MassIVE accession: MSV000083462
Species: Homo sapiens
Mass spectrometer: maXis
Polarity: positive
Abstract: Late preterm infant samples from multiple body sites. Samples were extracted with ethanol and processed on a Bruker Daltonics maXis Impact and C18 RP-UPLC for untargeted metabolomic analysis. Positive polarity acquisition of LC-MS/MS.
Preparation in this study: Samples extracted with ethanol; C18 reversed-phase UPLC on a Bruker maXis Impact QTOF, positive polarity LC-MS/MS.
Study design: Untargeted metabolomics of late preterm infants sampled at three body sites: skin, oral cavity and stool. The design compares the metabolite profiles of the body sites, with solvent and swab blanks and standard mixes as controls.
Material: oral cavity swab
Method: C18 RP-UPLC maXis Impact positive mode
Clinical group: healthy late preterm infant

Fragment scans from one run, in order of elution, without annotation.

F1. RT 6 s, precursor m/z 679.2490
337.105|0.52
338.109|0.10
365.136|1.00
366.141|0.20
367.142|0.03

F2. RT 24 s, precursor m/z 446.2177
86.096|0.58
132.102|1.00
133.107|0.04
149.060|0.14
233.080|0.05
267.081|0.02
337.106|0.07
338.114|0.02

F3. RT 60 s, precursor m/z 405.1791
105.033|0.05
143.109|0.03
181.053|0.06
199.063|0.42
200.067|0.04
201.062|0.02
217.075|1.00
218.079|0.07
227.063|0.05
233.078|0.03
235.085|0.33
236.087|0.05
245.070|0.77
246.074|0.07
263.081|0.41
264.081|0.06
341.159|0.03

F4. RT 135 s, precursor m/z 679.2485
337.103|0.60
338.107|0.12
339.107|0.03
365.135|1.00
366.138|0.23
367.142|0.03

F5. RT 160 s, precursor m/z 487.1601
146.070|0.02
158.118|0.02
209.077|0.33
210.082|0.04
217.073|0.02
226.023|0.02
261.061|0.04
301.072|1.00
302.074|0.19
303.067|0.06
371.071|0.02
485.202|0.02

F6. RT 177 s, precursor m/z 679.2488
337.103|0.49
338.106|0.12
365.135|1.00
366.137|0.19
367.142|0.02
367.172|0.03

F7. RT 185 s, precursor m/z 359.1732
105.033|0.27
149.060|0.02
163.075|0.32
164.076|0.03
181.051|0.07
199.062|0.25
200.066|0.03
215.059|0.04
217.074|0.88
218.076|0.07
219.074|0.02
221.076|0.02
233.070|0.06
235.085|1.00
236.087|0.08
253.097|0.03
359.172|0.03

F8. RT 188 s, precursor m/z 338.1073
86.096|0.21
125.058|0.18
159.079|0.18
167.070|0.63
169.096|0.30
177.139|0.20
181.049|0.21
186.066|0.22
191.082|0.51
195.093|0.18
215.020|0.38
241.090|0.21
249.110|0.25
285.069|0.20
323.193|0.38
336.180|0.24
338.106|1.00

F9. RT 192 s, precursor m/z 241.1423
82.053|0.10
95.088|0.04
97.066|0.04
99.042|0.03
105.033|0.12
107.085|0.04
123.083|0.04
125.075|0.05
125.106|1.00
126.109|0.10
133.098|0.05
140.053|0.04
147.079|0.04
161.094|0.07
197.010|0.06
215.022|0.10
239.117|0.05
239.174|0.98

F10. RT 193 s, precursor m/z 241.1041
82.051|0.05
93.069|0.05
95.047|0.04
99.043|0.04
105.033|0.18
105.070|0.05
109.063|0.07
121.102|0.05
123.044|0.05
123.080|0.05
125.107|1.00
137.098|0.05
149.096|0.06
161.097|0.06
215.020|0.11
239.175|0.65
241.103|0.07

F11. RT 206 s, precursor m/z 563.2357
227.058|0.03
245.068|0.11
247.092|0.07
263.079|0.20
264.080|0.02
267.155|0.06
299.092|0.03
301.095|0.35
302.099|0.04
319.106|1.00
320.109|0.14
321.113|0.03
337.105|0.04
563.238|0.07

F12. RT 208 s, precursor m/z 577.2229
167.070|0.02
240.079|0.01
261.110|0.02
262.111|0.01
263.123|0.03
265.141|0.04
267.123|0.01
267.156|0.18
291.119|0.01
307.153|0.03
335.145|0.01
337.104|0.15
338.107|0.03
365.135|0.06
366.138|0.01
445.183|0.02
479.157|0.02
577.224|1.00

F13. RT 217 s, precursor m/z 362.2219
73.026|0.06
89.059|0.17
97.064|0.05
105.033|0.67
106.035|0.10
107.047|0.05
125.096|0.05
163.074|1.00
164.079|0.16
165.076|0.05
181.050|0.06
197.008|0.07
215.024|0.05
249.100|0.07
257.105|0.06
267.054|0.06
342.174|0.05
360.180|0.07

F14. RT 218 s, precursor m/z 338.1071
105.032|0.30
109.064|0.27
123.044|0.22
134.989|0.22
145.104|0.33
149.058|0.32
153.090|0.26
159.078|0.22
167.068|0.22
183.088|0.34
215.024|0.26
227.101|0.29
257.035|0.29
267.154|0.22
320.221|0.22
321.220|0.39
336.184|0.65
338.108|1.00

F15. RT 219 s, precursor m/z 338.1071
95.050|0.24
105.032|0.35
125.059|0.22
135.081|0.19
156.063|0.15
163.075|0.17
181.044|0.20
181.120|0.23
215.021|0.24
247.087|0.17
293.181|0.15
303.206|0.16
318.204|0.42
319.199|0.20
321.213|0.25
336.190|0.26
336.218|0.33
338.107|1.00

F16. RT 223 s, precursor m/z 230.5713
77.038|0.08
95.049|0.12
105.033|1.00
106.036|0.10
117.001|0.03
119.001|0.03
145.017|0.03
149.059|0.46
150.062|0.07
160.991|0.15
163.028|0.06
179.001|0.34
180.004|0.03
181.038|0.05
197.012|0.65
198.013|0.06
215.022|0.99
216.025|0.08

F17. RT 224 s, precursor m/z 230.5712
77.038|0.09
95.049|0.13
100.990|0.03
105.033|1.00
106.036|0.09
117.000|0.02
119.001|0.04
149.059|0.43
150.063|0.06
160.990|0.15
163.027|0.05
179.001|0.29
180.005|0.03
181.038|0.04
197.012|0.56
198.015|0.04
215.022|0.85
216.026|0.08

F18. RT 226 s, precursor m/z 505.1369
149.058|0.10
163.031|0.07
179.003|0.15
181.052|0.19
197.012|0.31
215.022|0.53
233.080|0.11
249.043|0.12
267.054|0.79
285.065|1.00
286.069|0.25
293.133|0.09
295.049|0.85
295.152|0.11
296.051|0.13
313.059|0.61
317.069|0.08
503.271|0.07

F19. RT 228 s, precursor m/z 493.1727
151.039|0.13
185.082|0.03
197.012|0.04
215.023|0.09
233.074|0.04
257.105|0.04
267.052|0.07
275.114|0.04
281.135|0.06
281.170|0.03
283.084|0.17
283.151|0.04
284.088|0.03
285.064|0.16
301.095|1.00
302.099|0.16
303.031|0.06
319.107|0.36

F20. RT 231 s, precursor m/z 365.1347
105.033|0.12
147.078|0.09
149.059|0.11
160.989|0.10
179.002|0.19
197.011|0.47
215.022|0.75
229.073|0.08
251.124|1.00
252.131|0.09
267.056|0.14
285.065|0.21
291.162|0.08
293.133|0.27
321.014|0.11
349.199|0.31
363.176|0.17
365.134|0.71

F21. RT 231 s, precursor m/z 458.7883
89.060|0.06
105.032|0.06
111.081|0.05
133.085|0.13
149.059|0.04
177.113|0.10
179.003|0.05
197.010|0.06
215.024|0.13
219.100|0.05
233.078|1.00
234.077|0.13
249.144|0.28
251.163|0.10
267.051|0.08
285.061|0.07
299.112|0.05
456.251|0.04

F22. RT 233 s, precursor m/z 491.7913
89.058|0.46
105.034|0.18
124.078|0.20
133.085|1.00
144.076|0.32
149.060|0.15
177.112|0.44
197.010|0.29
215.021|0.20
233.072|0.26
249.146|0.17
267.154|0.20
277.096|0.24
279.124|0.23
284.143|0.18
285.064|0.28
303.028|0.16
490.243|0.20

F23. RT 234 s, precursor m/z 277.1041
105.032|0.13
117.072|0.05
120.080|0.06
123.082|0.05
129.071|0.05
144.082|0.05
145.100|0.05
149.095|0.05
160.109|0.06
197.013|0.07
199.044|0.05
207.054|0.06
209.072|0.05
211.075|0.08
214.159|0.06
215.024|0.08
232.169|0.12
277.105|1.00

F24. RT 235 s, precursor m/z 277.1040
98.975|0.11
109.100|0.10
116.984|0.06
120.080|0.06
123.080|0.20
124.992|0.06
134.996|0.06
135.115|0.07
138.101|0.06
160.110|0.07
175.029|0.09
177.007|0.08
177.112|0.06
179.001|0.06
211.074|0.06
215.023|0.07
217.038|0.08
277.104|1.00

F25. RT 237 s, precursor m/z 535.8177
89.058|0.58
102.068|0.13
124.082|0.09
133.086|1.00
134.090|0.13
144.077|0.19
175.100|0.08
177.111|0.69
215.023|0.11
221.137|0.11
277.101|0.11
285.058|0.13
307.163|0.10
323.146|0.13
325.129|0.10
337.101|0.17
477.237|0.14
534.284|0.10

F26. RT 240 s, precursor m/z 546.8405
89.059|0.05
133.086|0.05
233.077|0.14
234.081|0.02
337.104|1.00
338.106|0.19
339.111|0.04

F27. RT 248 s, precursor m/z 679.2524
243.096|0.02
337.105|0.59
338.107|0.12
339.109|0.02
363.177|0.04
365.135|1.00
365.190|0.04
366.138|0.18
367.142|0.04
367.209|0.02
369.222|0.02
391.084|0.02
485.074|0.02

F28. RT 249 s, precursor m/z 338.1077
70.064|0.87
105.031|0.38
112.088|0.39
133.103|0.18
143.087|0.18
149.056|0.18
179.001|0.20
197.014|0.22
215.023|0.54
225.122|0.20
267.054|0.35
335.186|0.20
336.189|0.60
338.108|1.00

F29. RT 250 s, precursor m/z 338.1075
70.065|0.27
95.085|0.16
105.034|0.23
107.085|0.14
149.061|0.27
161.000|0.16
161.098|0.19
197.010|0.23
215.021|0.42
267.055|0.15
285.070|0.33
335.184|0.23
336.182|0.24
338.108|1.00

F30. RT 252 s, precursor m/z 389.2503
105.033|0.05
111.045|0.04
125.095|0.05
133.102|0.04
149.057|0.04
179.001|0.04
197.014|0.06
203.088|0.03
215.023|0.05
227.126|0.05
233.069|0.03
245.139|0.05
247.087|0.03
267.048|0.03
285.057|0.03
373.202|0.04
387.229|0.04
389.251|1.00
